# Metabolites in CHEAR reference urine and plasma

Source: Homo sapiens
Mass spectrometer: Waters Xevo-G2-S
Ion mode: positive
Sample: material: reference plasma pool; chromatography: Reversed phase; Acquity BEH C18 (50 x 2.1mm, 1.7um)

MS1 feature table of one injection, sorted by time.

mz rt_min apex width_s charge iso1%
184.093 2.66 2.4e2 9 - -
236.152 2.66 2.3e2 10 - -
142.047 2.66 1.9e2 8 - -
268.110 2.68 3.6e2 7 - -
279.079 2.68 3.0e2 8 - -
231.086 2.68 2.4e2 6 - -
184.085 2.68 1.5e2 11 - -
252.063 2.68 1.4e2 14 - -
184.075 2.68 1.1e2 8 - -
155.981 2.70 2.0e2 19 - -
117.060 2.73 3.2e2 6 - -
116.053 2.73 1.7e2 8 - -
257.161 2.75 1.5e2 5 - -
117.054 2.77 3.5e2 7 - -
224.117 2.77 2.2e2 12 - -
200.017 2.77 1.6e2 9 - -
208.096 2.77 1.1e2 11 - -
112.023 2.78 3.3e2 18 - -
214.997 2.78 1.4e2 7 - -
257.123 2.80 3.0e2 14 - -
194.129 2.80 2.7e2 8 - -
181.027 2.80 1.5e2 7 - -
186.112 2.80 6.9e1 9 - -
160.251 2.82 2.0e2 11 - -
97.075 2.82 1.7e2 8 - -
134.065 2.84 2.4e2 9 - -
170.067 2.86 2.6e2 7 - -
221.015 2.86 2.5e2 9 - -
224.130 2.86 2.3e2 12 - -
172.092 2.86 2.2e2 7 - -
222.110 2.86 2.1e2 18 - -
155.972 2.86 1.5e2 5 - -
118.096 2.89 1.9e2 8 - -
252.072 2.89 1.9e2 10 - -
199.003 2.89 1.7e2 18 - -
200.029 2.91 2.7e2 10 - -
166.032 2.91 2.4e2 6 - -
155.976 2.91 1.7e2 7 - -
140.007 2.94 1.9e2 12 - -
230.108 2.94 1.9e2 7 - -
171.144 2.94 1.5e2 5 - -
142.058 2.94 1.1e2 9 - -
184.056 2.96 3.5e2 7 - -
280.094 2.97 2.9e2 8 - -
149.065 2.97 1.8e2 4 - -
244.107 2.97 1.3e2 9 - -
145.073 2.99 1.8e2 7 - -
160.247 3.01 1.8e2 9 - -
224.137 3.02 2.9e2 9 - -
144.059 3.02 2.0e2 6 - -
186.036 3.02 1.5e2 7 - -
222.116 3.02 1.3e2 14 - -
230.091 3.04 3.7e2 16 - -
236.151 3.04 2.1e2 25 - -
146.065 3.06 2.4e2 7 - -
112.026 3.08 1.4e2 10 - -
170.061 3.08 9.6e1 4 - -
116.043 3.08 8.3e1 9 - -
145.083 3.09 3.0e2 11 - -
194.112 3.09 2.6e2 11 - -
230.103 3.09 1.6e2 11 - -
242.090 3.11 3.3e2 6 - -
161.098 3.11 3.3e2 7 - -
279.077 3.11 2.6e2 5 - -
134.061 3.11 2.2e2 12 - -
257.103 3.13 2.6e2 22 - -
118.098 3.13 1.6e2 7 - -
83.060 3.13 9.1e1 9 - -
236.143 3.18 8.9e1 8 - -
224.126 3.20 2.8e2 17 - -
145.066 3.20 2.0e2 10 - -
221.039 3.20 1.7e2 10 - -
146.055 3.20 1.4e2 14 - -
184.089 3.20 1.4e2 8 - -
280.104 3.20 1.0e2 9 - -
388.261 3.22 1.9e2 7 - -
97.077 3.22 1.6e2 17 - -
170.083 3.22 1.2e2 11 - -
161.089 3.23 2.9e2 24 - -
239.065 3.23 1.2e2 11 - -
145.050 3.23 1.1e2 23 - -
142.057 3.25 1.8e2 9 - -
221.034 3.27 2.9e2 10 - -
200.030 3.27 1.4e2 11 - -
139.999 3.28 3.1e2 8 - -
200.011 3.28 8.3e1 20 - -
285.139 3.30 3.2e2 9 - -
194.111 3.30 2.8e2 10 - -
199.006 3.32 9.0e1 9 - -
171.149 3.33 1.3e2 12 - -
200.018 3.35 2.8e2 9 - -
222.114 3.35 2.6e2 5 - -
130.066 3.35 1.8e2 7 - -
155.975 3.35 1.4e2 14 - -
221.031 3.37 2.6e2 12 - -
170.065 3.37 2.4e2 9 - -
157.971 3.37 1.4e2 11 - -
221.015 3.38 3.6e2 7 - -
112.025 3.38 3.6e2 7 - -
199.000 3.38 1.8e2 8 - -
112.021 3.40 2.9e2 29 - -
147.073 3.40 1.9e2 6 - -
171.152 3.40 1.6e2 19 - -
116.052 3.40 1.5e2 11 - -
139.988 3.42 1.8e2 12 - -
110.072 3.44 1.5e2 8 - -
139.992 3.46 2.4e2 12 - -
432.306 3.46 2.0e2 6 - -
118.079 3.47 2.5e2 8 - -
323.128 3.47 2.0e2 5 - -
186.104 3.47 1.7e2 5 - -
252.070 3.49 3.3e2 12 - -
236.148 3.49 1.8e2 19 - -
116.045 3.49 1.7e2 6 - -
142.049 3.51 1.6e2 9 - -
200.023 3.52 3.5e2 9 - -
89.040 3.52 1.0e2 11 - -
118.098 3.54 9.0e1 7 - -
223.020 3.54 7.4e1 9 - -
170.085 3.56 3.5e2 7 - -
224.130 3.56 3.2e2 31 - -
198.999 3.56 1.6e2 14 - -
222.102 3.58 3.0e2 8 - -
257.108 3.58 1.6e2 7 - -
219.064 3.59 1.5e2 12 - -
258.119 3.59 1.1e2 10 - -
221.035 3.61 3.3e2 5 - -
280.096 3.61 2.6e2 13 - -
219.054 3.61 1.2e2 5 - -
208.101 3.61 9.1e1 7 - -
160.242 3.61 8.6e1 9 - -
224.119 3.63 2.5e2 13 - -
171.148 3.63 1.5e2 14 - -
149.065 3.64 1.8e2 12 - -
222.112 3.66 1.8e2 20 - -
155.973 3.66 1.1e2 21 - -
134.069 3.66 6.0e1 5 - -
221.029 3.68 3.4e2 10 - -
200.027 3.68 2.0e2 25 - -
257.106 3.68 1.7e2 8 - -
161.099 3.68 1.4e2 8 - -
390.239 3.68 1.1e2 8 - -
110.073 3.68 1.1e2 6 - -
139.987 3.69 3.2e2 5 - -
476.302 3.71 3.1e2 12 - -
118.096 3.71 2.3e2 11 - -
142.059 3.73 9.5e1 10 - -
139.998 3.75 3.4e2 11 - -
291.148 3.75 3.2e2 8 - -
242.144 3.75 3.2e2 6 - -
144.067 3.75 2.4e2 6 - -
181.033 3.75 1.9e2 20 - -
194.132 3.75 1.7e2 11 - -
149.060 3.80 1.8e2 16 - -
139.989 3.80 1.5e2 6 - -
520.333 3.82 3.2e2 7 - -
140.011 3.82 2.0e2 20 - -
225.130 3.82 1.2e2 7 - -
382.092 3.82 9.2e1 9 - -
280.111 3.82 8.7e1 7 - -
279.111 3.83 2.5e2 7 - -
139.983 3.83 9.7e1 9 - -
198.994 3.85 1.6e2 9 - -
276.139 3.85 7.2e1 9 - -
272.138 3.87 3.6e2 9 - -
224.135 3.87 2.2e2 16 - -
146.055 3.87 1.5e2 10 - -
252.073 3.87 1.3e2 7 - -
145.069 3.87 1.3e2 7 - -
239.062 3.87 8.9e1 8 - -
145.043 3.87 6.1e1 5 - -
97.074 3.88 1.2e2 10 - -
199.005 3.90 3.0e2 7 - -
171.152 3.90 2.2e2 10 - -
178.124 3.92 1.4e2 10 - -
141.987 3.92 1.4e2 16 - -
110.073 3.94 1.5e2 5 - -
337.115 3.94 1.1e2 9 - -
568.180 3.95 3.6e2 3 - -
194.128 3.95 2.8e2 10 - -
236.115 3.95 1.7e2 5 - -
236.128 3.95 1.6e2 6 - -
301.072 3.95 8.9e1 10 - -
236.135 3.97 1.1e2 10 - -
214.978 3.97 1.1e2 7 - -
296.179 3.99 3.7e2 7 - -
391.256 3.99 2.2e2 5 - -
224.143 3.99 1.4e2 14 - -
200.027 4.00 2.3e2 9 - -
155.982 4.00 1.1e2 16 - -
140.066 4.00 9.6e1 8 - -
145.082 4.02 2.1e2 17 - -
296.188 4.02 1.8e2 7 - -
112.016 4.02 1.6e2 8 - -
222.114 4.04 3.0e2 11 - -
221.008 4.04 2.7e2 7 - -
391.248 4.04 1.8e2 7 - -
186.101 4.06 1.9e2 4 - -
144.074 4.08 2.9e2 9 - -
112.025 4.09 1.6e2 7 - -
145.067 4.09 1.6e2 7 - -
122.074 4.09 1.2e2 12 - -
143.053 4.11 2.3e2 17 - -
134.062 4.11 1.8e2 6 - -
157.968 4.11 9.6e1 9 - -
145.077 4.13 2.7e2 11 - -
222.119 4.13 2.7e2 11 - -
226.130 4.13 7.2e1 9 - -
143.070 4.14 2.3e2 32 - -
198.991 4.14 1.2e2 7 - -
252.075 4.16 8.6e1 7 - -
390.274 4.19 2.3e2 16 - -
157.976 4.21 2.0e2 11 - -
140.071 4.21 7.6e1 6 - -
199.009 4.24 2.3e2 8 - -
313.168 4.24 1.6e2 4 - -
608.365 4.26 1.2e2 5 - -
162.113 4.26 8.9e1 12 - -
280.110 4.28 2.4e2 10 - -
145.047 4.28 1.6e2 13 - -
198.994 4.28 1.3e2 5 - -
181.034 4.28 1.1e2 9 - -
191.048 4.30 1.5e2 6 - -
139.987 4.31 2.2e2 11 - -
200.027 4.33 2.6e2 16 - -
252.070 4.33 1.2e2 9 - -
145.053 4.33 9.7e1 8 - -
205.066 4.33 9.5e1 20 - -
97.076 4.35 1.3e2 21 - -
161.085 4.35 1.1e2 10 - -
161.093 4.37 3.0e2 18 - -
280.102 4.37 2.2e2 14 - -
141.985 4.37 1.5e2 6 - -
116.052 4.37 1.2e2 8 - -
273.167 4.38 1.3e2 14 - -
144.074 4.38 1.3e2 6 - -
221.007 4.40 2.4e2 20 - -
145.073 4.40 1.7e2 9 - -
124.089 4.40 1.1e2 10 - -
214.150 4.44 3.4e2 7 - -
222.118 4.44 2.6e2 12 - -
214.120 4.44 2.3e2 9 - -
171.155 4.45 2.1e2 15 - -
256.145 4.45 1.4e2 8 - -
181.033 4.47 1.4e2 7 - -
214.990 4.47 9.4e1 6 - -
200.030 4.49 3.0e2 6 - -
140.009 4.49 1.8e2 10 - -
194.105 4.49 1.3e2 8 - -
155.976 4.49 1.0e2 7 - -
161.094 4.50 3.6e2 11 - -
198.994 4.50 2.0e2 4 - -
145.086 4.52 2.9e2 5 - -
171.145 4.52 2.5e2 12 - -
149.062 4.54 1.3e2 5 - -
184.088 4.55 6.3e1 6 - -
200.015 4.57 2.2e2 10 - -
280.092 4.57 1.8e2 13 - -
606.332 4.59 1.5e2 5 - -
134.060 4.59 1.4e2 8 - -
116.050 4.59 1.4e2 6 - -
194.127 4.60 2.8e2 9 - -
226.135 4.60 2.6e2 6 - -
161.086 4.60 2.0e2 6 - -
142.055 4.60 1.5e2 11 - -
139.981 4.60 1.2e2 12 - -
126.080 4.60 7.9e1 6 - -
390.248 4.62 1.9e2 14 - -
224.142 4.62 8.5e1 11 - -
181.039 4.64 1.1e2 14 - -
224.117 4.66 1.9e2 7 - -
221.038 4.66 1.6e2 10 - -
224.127 4.68 3.6e2 10 - -
171.150 4.68 1.9e2 16 - -
140.080 4.68 1.3e2 7 - -
142.059 4.68 9.6e1 9 - -
338.147 4.69 3.1e2 4 - -
208.101 4.69 1.5e2 14 - -
157.984 4.69 1.2e2 7 - -
222.126 4.71 1.3e2 7 - -
122.068 4.71 1.2e2 8 - -
181.029 4.73 2.4e2 4 - -
280.101 4.73 2.0e2 9 - -
171.158 4.73 1.5e2 10 - -
222.020 4.73 8.7e1 8 - -
198.104 4.74 3.7e2 4 - -
338.118 4.74 1.5e2 10 - -
257.090 4.74 9.4e1 10 - -
280.118 4.74 8.9e1 5 - -
157.973 4.78 1.8e2 7 - -
390.261 4.80 2.3e2 9 - -
97.075 4.80 1.7e2 12 - -
89.040 4.80 1.1e2 11 - -
134.069 4.80 7.8e1 10 - -
118.093 4.81 3.8e2 7 - -
195.098 4.81 1.8e2 5 - -
139.980 4.81 9.7e1 6 - -
212.070 4.83 1.9e2 10 - -
293.176 4.83 1.0e2 10 - -
319.145 4.85 2.4e2 7 - -
236.142 4.85 1.1e2 7 - -
194.119 4.86 3.5e2 7 - -
112.020 4.86 1.5e2 32 - -
200.030 4.86 1.0e2 7 - -
257.126 4.88 1.4e2 10 - -
337.103 4.90 2.5e2 4 - -
118.060 4.90 1.9e2 5 - -
266.168 4.90 1.9e2 6 - -
222.115 4.91 2.8e2 6 - -
236.153 4.91 1.7e2 6 - -
161.089 4.95 2.3e2 8 - -
97.077 4.95 1.3e2 4 - -
163.077 4.96 1.0e2 16 - -
139.985 4.99 2.2e2 8 - -
134.058 4.99 9.2e1 13 - -
181.030 5.00 2.9e2 13 - -
307.155 5.00 2.4e2 7 - -
149.052 5.02 3.1e2 6 - -
200.020 5.04 2.0e2 13 - -
301.078 5.04 1.5e2 9 - -
170.074 5.04 1.5e2 10 - -
111.089 5.04 1.0e2 14 - -
258.110 5.05 3.7e2 6 - -
221.007 5.05 2.4e2 16 - -
365.143 5.05 2.4e2 6 - -
116.049 5.05 1.4e2 9 - -
293.188 5.07 3.5e2 6 - -
144.063 5.07 2.0e2 10 - -
161.097 5.09 2.3e2 9 - -
157.981 5.09 1.6e2 8 - -
213.134 5.09 1.6e2 5 - -
234.084 5.09 1.5e2 10 - -
236.149 5.10 1.6e2 6 - -
365.113 5.10 1.5e2 7 - -
224.143 5.10 1.4e2 12 - -
146.057 5.10 1.1e2 18 - -
144.077 5.12 2.7e2 11 - -
293.156 5.12 2.6e2 10 - -
200.030 5.12 1.9e2 10 - -
140.075 5.14 1.6e2 20 - -
112.023 5.16 1.4e2 8 - -
224.116 5.16 1.1e2 16 - -
226.133 5.17 2.5e2 15 - -
198.999 5.17 2.0e2 14 - -
181.026 5.17 1.9e2 7 - -
452.249 5.17 1.1e2 8 - -
149.057 5.19 3.4e2 7 - -
284.947 5.19 1.2e2 7 - -
309.313 5.19 1.1e2 5 - -
310.108 5.21 1.9e2 7 - -
161.086 5.21 1.6e2 23 - -
118.067 5.21 1.4e2 16 - -
431.287 5.22 1.8e2 9 - -
144.988 5.22 1.6e2 6 - -
422.335 5.22 1.2e2 8 - -
310.072 5.24 1.2e2 9 - -
124.089 5.24 9.3e1 24 - -
236.143 5.26 2.1e2 4 - -
236.155 5.26 1.7e2 12 - -
116.053 5.26 1.3e2 9 - -
117.054 5.27 3.2e2 6 - -
199.004 5.27 2.7e2 14 - -
146.061 5.27 1.9e2 17 - -
214.969 5.30 2.5e2 20 - -
285.113 5.30 1.4e2 11 - -
141.990 5.30 1.1e2 6 - -
224.132 5.31 2.0e2 6 - -
300.216 5.31 1.8e2 7 - -
287.137 5.31 1.7e2 11 - -
214.957 5.31 8.6e1 8 - -
337.090 5.33 3.2e2 5 - -
146.982 5.33 2.4e2 5 - -
236.152 5.33 1.9e2 18 - -
284.945 5.33 1.6e2 5 - -
258.113 5.35 2.1e2 10 - -
586.380 5.35 1.4e2 10 - -
149.069 5.36 1.3e2 9 - -
279.113 5.38 3.1e2 8 - -
181.027 5.38 2.5e2 5 - -
161.095 5.38 1.9e2 14 - -
198.992 5.38 1.3e2 5 - -
542.343 5.38 1.2e2 4 - -
233.083 5.40 3.3e2 16 - -
116.050 5.40 2.4e2 13 - -
222.115 5.40 2.3e2 14 - -
149.053 5.40 2.1e2 13 - -
278.109 5.40 1.1e2 7 - -
157.077 5.41 3.6e2 6 - -
144.986 5.41 3.5e2 22 - -
302.196 5.41 2.0e2 8 - -
119.091 5.41 1.2e2 13 - -
272.120 5.43 2.2e2 7 - -
454.282 5.45 3.5e2 5 - -
170.073 5.45 1.4e2 8 - -
163.067 5.46 3.5e2 13 - -
118.080 5.46 3.2e2 18 - -
311.183 5.46 2.0e2 6 - -
239.064 5.46 1.3e2 6 - -
242.173 5.48 1.7e2 5 - -
258.125 5.50 1.9e2 8 - -
